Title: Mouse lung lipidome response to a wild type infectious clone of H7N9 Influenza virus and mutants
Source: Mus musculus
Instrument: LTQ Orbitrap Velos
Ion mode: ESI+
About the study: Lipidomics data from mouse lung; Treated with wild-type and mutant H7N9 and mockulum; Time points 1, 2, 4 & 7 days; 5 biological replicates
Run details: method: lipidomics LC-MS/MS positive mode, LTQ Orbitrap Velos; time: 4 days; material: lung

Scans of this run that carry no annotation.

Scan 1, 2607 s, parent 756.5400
183.9919 100
184.9656 26
185.9686 10
615.5038 6
697.4874 24
738.5295 6

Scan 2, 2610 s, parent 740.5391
323.3566 7
341.1711 13
377.3057 10
568.6526 12
599.6014 52
604.7363 11
639.5159 16
642.5668 7
647.5939 19
677.5667 15
681.4950 9
695.5015 100
722.6337 11
723.3832 7

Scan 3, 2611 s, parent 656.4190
443.1745 17
499.2368 100
555.2989 15

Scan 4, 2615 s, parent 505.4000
281.1014 56
282.1173 30
283.0550 57
341.2502 9
343.0699 10
375.3060 13
417.0835 10
442.3932 15
447.2947 15
460.3735 80
469.5475 14
487.4682 100
488.4992 10
489.1491 16

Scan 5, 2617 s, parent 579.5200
123.1303 8
135.1270 14
239.1963 48
240.2281 47
241.2940 17
265.2360 69
266.2440 100
267.2487 45
321.3661 12
322.3075 34
323.3423 31
504.5894 10
505.6767 17
561.5330 11

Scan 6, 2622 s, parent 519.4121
123.0716 10
281.1218 13
297.2151 12
415.1010 22
429.2315 11
456.4007 23
461.4259 25
473.3897 17
474.3596 98
483.5435 12
500.5942 66
501.4343 100
502.4220 34
503.2127 25

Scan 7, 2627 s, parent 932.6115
97.0750 5
286.9887 100
287.9926 17
304.9977 4
341.3021 7
627.5417 4

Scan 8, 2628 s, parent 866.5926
258.0116 38
577.5301 20
606.6367 11
609.5809 46
622.5991 17
652.6450 47
680.5123 8
681.6149 100
694.6147 14
765.6144 25
803.5750 17
808.6293 18
830.5786 8
848.6311 50

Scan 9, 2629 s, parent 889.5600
341.3804 5
627.6095 16
628.6123 22
629.5986 100
704.6683 10
871.7004 7

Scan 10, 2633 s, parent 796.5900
95.0852 6
184.0723 14
265.2513 4
266.2546 4
313.2724 4
339.2879 8
340.2915 5
577.5160 15
578.5192 28
579.5230 100

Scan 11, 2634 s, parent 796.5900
577.6254 17
578.6473 33
579.5614 100
625.5647 10

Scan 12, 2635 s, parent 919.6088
219.1935 15
564.5529 6
579.4720 11
624.4708 100
659.5304 10
799.5948 11
901.6887 16

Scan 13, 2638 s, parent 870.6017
183.9947 8
577.5664 100
651.6262 9
652.7322 18
653.5842 71
685.6854 14
807.6141 5
810.5247 9
812.7015 10
838.6018 7
852.5869 19

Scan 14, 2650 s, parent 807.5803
184.0248 100
185.0688 19
186.0643 4
207.0425 6
231.0353 31
577.5840 30
634.6523 4
635.6578 8
653.6757 4
789.6813 9

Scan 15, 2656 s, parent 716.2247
184.0023 14
223.0901 4
281.0087 9
297.1198 8
355.0717 24
371.0991 29
429.1206 100
445.1105 47
519.2224 5
651.2649 7
667.1161 74
681.2445 46

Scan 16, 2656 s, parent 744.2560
184.0284 8
223.0791 5
281.0566 9
297.1455 5
355.1003 25
371.0567 19
429.0854 100
445.1100 37
519.1393 5
667.0886 37
681.1833 30

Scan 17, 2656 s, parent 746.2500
184.0562 61
355.0904 20
357.0464 17
373.2135 23
429.1409 49
430.1181 38
431.1247 100
445.1658 26
447.1765 37
575.6289 36
669.2654 57
683.2548 49
686.6222 18
728.6093 24

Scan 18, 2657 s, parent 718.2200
183.9941 13
357.1403 13
371.0739 15
373.0382 20
429.1180 33
430.0996 29
431.0785 69
445.1481 18
446.1934 12
447.1097 46
653.1426 14
668.5308 21
669.2003 100
683.2365 55

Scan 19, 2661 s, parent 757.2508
184.0066 100
281.0276 16
429.0763 6
503.1064 12
698.5170 7
739.6379 4
740.5232 5

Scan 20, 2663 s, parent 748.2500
184.0499 98
357.1562 29
430.1544 21
431.1144 100
432.0884 52
433.1296 63
447.1469 36
448.2020 30
449.1619 27
496.4351 26
670.4661 26
671.1761 80
685.2590 56
730.7128 33

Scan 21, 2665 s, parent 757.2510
183.9980 100
185.0413 27
186.0748 11
435.3405 4
488.1762 4
573.7050 7
585.4703 6
616.5424 6
697.6411 14
698.5563 17
712.6438 9
713.4894 6
738.6338 11
739.5627 9

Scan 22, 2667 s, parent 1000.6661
403.4919 25
560.6511 26
565.1547 49
585.6335 30
604.5233 37
676.2417 27
701.5837 34
740.5258 43
786.5679 44
829.0520 62
870.8804 100
912.8030 42
947.7432 35
983.0431 92

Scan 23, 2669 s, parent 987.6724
219.1808 10
362.1853 7
564.4337 8
624.4573 100
627.7405 7
628.6371 8
686.4698 7
743.5679 10
767.6223 14
783.5828 53
787.5763 8
799.5975 49
828.7058 12
929.8890 4

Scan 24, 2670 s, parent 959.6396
230.0066 14
496.4581 18
577.8779 18
624.5469 16
653.6674 20
654.6187 40
691.6086 17
699.6632 34
717.6292 32
805.6265 20
873.8448 16
927.9525 14
941.8706 100
942.6477 14

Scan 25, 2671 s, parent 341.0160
95.0513 24
109.0339 19
111.0696 16
123.1344 16
137.1236 19
249.2219 15
265.2391 12
267.3370 38
281.2138 19
285.3144 73
322.2471 14
323.2972 43
325.0134 100
326.1088 16

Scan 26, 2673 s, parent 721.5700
184.0722 100
185.0759 23
186.0766 10

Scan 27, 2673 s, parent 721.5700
184.0019 100
184.9921 27
186.0078 11
703.6123 29

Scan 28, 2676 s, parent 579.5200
134.9337 10
136.0931 8
239.1695 39
240.1740 44
241.1849 16
247.2060 14
248.2633 19
265.1914 67
266.2188 100
267.2286 49
321.2733 11
322.3158 14
323.2120 17
505.5219 19

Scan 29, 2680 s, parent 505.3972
281.0612 28
282.0935 20
283.0925 31
343.1050 13
417.1270 28
431.3578 11
442.3393 16
447.3015 19
460.3954 90
469.4269 14
487.5233 100
488.4145 47
489.1635 25
496.9634 17

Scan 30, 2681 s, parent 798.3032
100.1116 21
184.0722 100
185.0755 8
195.0017 25

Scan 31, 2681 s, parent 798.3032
183.9791 17
194.9536 15
577.6163 10
578.5692 38
579.5857 46
580.5747 100
581.5575 23
603.5822 63
613.6572 36
625.6285 23
626.6846 15
738.5204 10
779.5767 15
780.5901 25

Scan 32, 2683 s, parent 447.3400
149.0224 100
149.0442 18
151.0408 4
167.0334 4
341.0162 7
342.0150 6
343.0138 41
359.0259 9
360.0276 9
361.0240 49
431.0848 6

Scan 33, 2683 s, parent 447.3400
85.1052 9
99.0880 8
141.0785 37
289.1096 53
307.1786 16
343.1566 4
431.1029 100

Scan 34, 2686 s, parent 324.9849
211.2011 7
251.1735 9
265.1812 9
267.1821 13
268.0407 6
269.2584 9
279.2309 19
280.2403 14
289.3101 9
290.1967 6
293.2750 9
306.3665 23
307.3409 100
308.3171 11

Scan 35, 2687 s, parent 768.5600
183.9685 7
551.5370 100
627.5985 24
709.4531 22
750.5990 7

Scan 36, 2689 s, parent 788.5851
183.9350 8
603.5380 88
647.5197 100
730.6636 13

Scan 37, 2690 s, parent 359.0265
213.1065 10
215.2383 10
229.2032 10
265.0490 11
269.0754 15
271.0183 26
296.2007 21
299.0938 44
313.1953 23
314.2176 81
317.1095 56
333.1748 10
341.2098 100
342.2469 45

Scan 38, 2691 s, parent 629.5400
269.1902 4
270.1726 6
341.3182 55
342.2928 100
343.2720 54

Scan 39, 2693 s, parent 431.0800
98.9837 8
149.0441 29
150.0430 4
151.0408 10
167.0544 6
341.0163 14
342.0166 18
343.0139 63
359.0267 20
360.0273 27
361.0242 100
431.0849 24

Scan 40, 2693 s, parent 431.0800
341.0198 24
342.0396 37
342.9820 100

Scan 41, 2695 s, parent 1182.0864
573.1776 17
601.0743 43
673.2175 22
701.1010 79
1164.1343 8
1165.1459 100

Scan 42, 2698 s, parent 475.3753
99.0869 40
113.0518 29
141.0194 84
155.0493 43
169.0379 30
289.0727 100
303.0670 70
307.2372 65
317.2186 54
321.1600 37
335.1912 38
339.2240 15
419.2623 28
457.4745 19

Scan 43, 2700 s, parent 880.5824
183.9543 34
575.5082 5
577.6788 4
695.7214 6
793.5629 73
794.5764 7
822.5348 100
835.4900 6
862.6913 15

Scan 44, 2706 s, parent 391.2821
113.0279 36
148.9367 100
166.9455 23
260.9529 27
279.0945 98
279.7021 5
373.2698 10

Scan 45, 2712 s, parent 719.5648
184.0089 100
184.9570 17
702.6127 24

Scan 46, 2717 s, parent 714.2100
146.9810 100
155.0093 14
163.0037 5
184.0723 86
215.9841 4
229.9160 6
355.0692 25
388.2777 5
453.4681 6
509.4532 40
524.0618 6
531.4354 53
655.4271 42

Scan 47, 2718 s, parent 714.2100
266.9939 5
355.0109 63
371.0555 100
373.1902 6
531.5599 9
655.4927 66
656.5105 4
695.5360 5
696.5378 9

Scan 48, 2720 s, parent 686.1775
149.0448 9
184.0719 16
221.0824 10
223.0621 19
225.0430 13
281.0490 16
285.0079 29
299.0602 19
341.0134 22
343.0138 8
355.0679 100
357.0660 9
359.0265 19
361.0242 12

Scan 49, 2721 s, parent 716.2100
184.0152 100
355.0906 27
357.1365 19
371.0856 37
372.1078 12
373.1628 21
429.1422 40
445.1367 16
547.5369 21
656.5847 19
667.2068 30
681.2367 22
697.6594 8
698.6245 10

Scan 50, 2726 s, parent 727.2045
184.0456 19
339.2891 7
398.4281 8
543.5393 21
544.5798 11
629.5610 11
667.4747 100
668.4994 66
669.5555 4
681.6296 47
682.5312 98
683.5078 5
709.0225 10
709.7020 10

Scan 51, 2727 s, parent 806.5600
184.0635 100
185.0103 8
389.3298 26
418.2927 31
621.5636 10
719.5277 5
747.5725 4
788.0114 5
788.6564 27

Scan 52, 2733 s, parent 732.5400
183.9786 100
185.0001 22
186.0122 10

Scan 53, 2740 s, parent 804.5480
184.0260 100
605.6790 4
619.6189 12
744.5487 16
745.5647 13
786.6776 7

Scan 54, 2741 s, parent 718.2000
184.0042 100
184.9287 9
355.1010 5
357.0974 6
373.1497 11
375.1802 7
431.0808 7
549.5519 5
577.5607 10
658.6292 5
669.2565 9
683.2328 9
699.7159 12
700.6638 17

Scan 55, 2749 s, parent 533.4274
277.0830 9
432.3593 10
445.4091 9
470.5360 9
473.3706 19
475.3922 12
487.4314 9
488.4283 56
491.4577 11
497.3628 14
498.4598 15
515.4333 100
516.3973 12
524.8734 13

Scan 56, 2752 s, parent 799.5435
120.9655 5
184.0721 100
185.0759 5
195.0015 67
196.0047 7
197.0062 5
222.0126 20
269.2251 5
341.3032 15
343.2619 8
604.5432 4
605.5403 11
627.5320 5

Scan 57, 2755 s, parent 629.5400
269.2473 4
270.2554 5
341.3127 57
342.3226 100
343.3065 64

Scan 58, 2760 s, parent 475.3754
99.0785 43
113.1532 25
141.1157 69
149.0690 13
155.0797 39
169.1570 38
289.1516 100
303.1838 64
307.1669 50
317.1375 87
321.2779 23
335.3002 30
419.2249 19
457.4103 20

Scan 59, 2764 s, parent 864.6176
184.0067 21
522.5328 12
563.2281 5
568.4602 10
653.7414 5
678.6876 7
679.6428 100
777.6794 8
779.6357 45
801.3895 17
804.7545 8
805.8611 15
806.7496 31
846.6895 67

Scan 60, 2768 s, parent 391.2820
113.0896 35
149.0179 100
166.9853 18
261.0250 26
279.1425 91
373.4579 9

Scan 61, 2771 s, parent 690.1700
183.9876 100
355.0237 13
356.0494 14
357.0411 40
358.0320 21
359.0327 20
371.0430 8
372.0416 14
373.0666 42
374.0875 14
375.0455 17
548.6423 8
671.6089 15
672.5717 15

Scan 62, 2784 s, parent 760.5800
183.9801 100
184.8214 7
575.5450 30
619.4703 19
717.4613 10
742.5721 11

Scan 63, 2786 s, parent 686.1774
149.0439 4
184.0721 5
223.0622 58
225.0416 23
281.0496 43
285.0081 24
297.0809 4
299.0601 56
341.0162 10
355.0679 100
359.0269 17
429.0861 16

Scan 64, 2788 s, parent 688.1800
184.0724 68
223.0623 100
225.0424 84
281.0500 65
282.0497 31
283.0468 43
285.0080 59
287.0050 32
299.0605 95
300.0614 35
301.0573 61
355.0684 65
356.0687 44
357.0662 70

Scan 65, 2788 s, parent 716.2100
155.0090 12
184.0721 100
211.0349 9

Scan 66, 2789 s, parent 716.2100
184.0333 74
355.0458 54
356.1322 28
357.0776 44
371.1786 42
372.1313 17
373.1254 41
429.1230 24
547.6028 20
574.6339 25
575.5601 100
656.5875 22
667.2054 17
698.6917 17

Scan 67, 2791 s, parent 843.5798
184.0723 100
185.0760 18
186.0761 5
193.0363 46
198.9733 13
221.0678 27
285.1577 4
368.3147 4
395.3310 4
404.1290 4
456.2362 5
642.2026 5

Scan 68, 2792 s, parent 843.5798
184.0371 12
483.3482 8
519.5133 8
583.6291 22
651.5676 43
656.7028 21
657.7136 17
658.6245 100
659.5701 8
756.6477 8
783.3976 9
784.5681 24
825.6936 34
826.6346 12

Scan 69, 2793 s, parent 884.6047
100.1107 1
104.1065 1
146.9832 1
184.0721 16
207.9976 1
233.0697 1
262.0493 5
428.1697 1
432.2613 1
465.2362 1
489.0103 1
530.9593 1
797.5005 8
884.6013 100

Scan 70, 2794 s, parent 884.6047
257.9818 33
627.5453 54
699.5870 100
778.7588 6
783.6577 24
786.5917 8
797.5359 82
799.4658 11
802.6090 53
824.7144 8
826.6401 6
852.8662 7
866.6084 41
867.7485 6

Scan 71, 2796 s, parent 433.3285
98.9837 100
149.0224 40
208.9517 11
210.9490 15

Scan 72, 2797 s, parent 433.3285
127.0838 63
141.0750 62
149.0109 18
239.0667 5
275.1042 90
289.1014 100
293.1708 30
307.1931 24
318.9923 5
320.9203 42
322.9547 29
345.1527 4
415.3904 18

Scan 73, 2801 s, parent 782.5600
184.0134 100
185.0128 18
186.0121 5
641.6676 13
723.5588 4
782.5598 6

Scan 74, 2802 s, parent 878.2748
104.1065 5
146.9810 19
184.0721 100
305.9789 21
355.0695 6
382.4253 5
695.4952 40
791.4512 37
819.4852 4

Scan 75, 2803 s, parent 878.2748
266.9102 8
281.0045 22
297.0298 6
340.9757 9
355.0215 100
371.0601 29
429.0542 26
445.0961 28
503.1057 27
519.0751 11
577.0779 12
791.5369 6
815.1292 47
819.5664 15

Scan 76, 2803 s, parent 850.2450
120.9657 10
184.0722 100
222.0125 44
226.1328 6
285.0060 7
299.0599 8
355.0692 14
552.8667 5
650.5428 6
652.5950 6
695.0206 5
730.5015 5
734.2374 6
763.6608 6

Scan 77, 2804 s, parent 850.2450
221.9856 5
266.9855 5
281.0059 16
340.9755 9
355.0562 63
371.0398 16
429.0265 17
445.1512 23
503.1391 18
519.0984 6
577.1356 14
813.9775 6
815.1744 100
832.6180 5

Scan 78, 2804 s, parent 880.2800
281.1207 27
355.0610 90
356.0577 75
357.0598 100
371.1729 30
373.0937 34
429.1641 25
430.2274 34
446.1165 19
447.1371 33
503.2166 21
505.1719 31
793.6562 72
817.2633 94

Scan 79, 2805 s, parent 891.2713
623.4194 42
627.9329 38
628.7117 36
630.6700 38
705.7230 68
805.8114 36
809.8708 32
828.1238 43
831.7644 32
832.7153 44
833.6417 45
872.7606 100
874.0021 73
875.0023 60

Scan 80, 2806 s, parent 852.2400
281.0798 7
355.0424 25
356.0432 17
357.0407 22
371.0731 10
373.1161 7
431.1341 8
445.1025 7
447.1121 8
503.1100 6
505.2061 8
579.0868 8
793.6230 8
817.0977 100

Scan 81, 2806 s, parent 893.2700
605.5579 46
612.6508 41
628.0176 45
631.3975 43
649.5133 71
705.5646 45
708.6014 55
726.6687 45
808.5729 75
837.5908 52
857.8063 54
874.8323 100
875.7925 92
876.5435 40

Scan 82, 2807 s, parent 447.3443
85.1028 16
99.0499 15
141.0569 68
148.8929 6
287.9625 4
289.1089 100
307.1263 33
431.1814 5

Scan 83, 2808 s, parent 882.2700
184.1313 21
281.1981 20
355.1771 30
356.1486 39
357.0764 100
358.1375 24
359.1617 28
373.1472 18
374.1420 15
447.1945 16
507.0598 13
794.5691 37
795.6096 55
819.2300 70

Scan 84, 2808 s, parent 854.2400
184.0643 16
355.0613 18
356.0553 12
357.0536 27
358.0480 11
359.0901 8
373.1008 9
431.1220 8
447.1459 10
448.1209 6
505.2366 8
794.5851 6
795.6201 18
819.0913 100

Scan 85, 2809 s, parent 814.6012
183.9880 11
544.3435 13
627.5952 8
628.6062 10
629.5757 100
673.5277 73
756.5967 13
782.5817 6
796.6398 6

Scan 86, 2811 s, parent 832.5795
183.9796 100
184.9351 4
647.5323 17
745.6034 5
772.5262 6
773.5452 11
814.6385 4

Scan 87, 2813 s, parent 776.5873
184.0435 15
392.3149 6
591.7157 8
635.5691 100
717.4988 8
718.5820 12
758.6075 9

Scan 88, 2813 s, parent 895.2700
613.6732 39
628.3939 25
631.6140 28
635.5029 70
651.7052 56
709.6947 65
710.7493 29
711.8074 34
835.6847 100
836.6028 55
839.5924 24
851.0441 28
876.9000 67
877.7886 64

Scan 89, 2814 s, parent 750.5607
183.9857 100
496.3622 6
497.3528 8
609.5024 19
691.4790 6
732.5800 41

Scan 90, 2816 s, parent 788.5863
184.0107 16
603.6072 100
646.6831 5
647.5372 77
729.5602 10
730.6455 6
770.6046 7

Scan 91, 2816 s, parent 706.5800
124.9991 6
184.0722 100
185.0759 21
186.0766 16
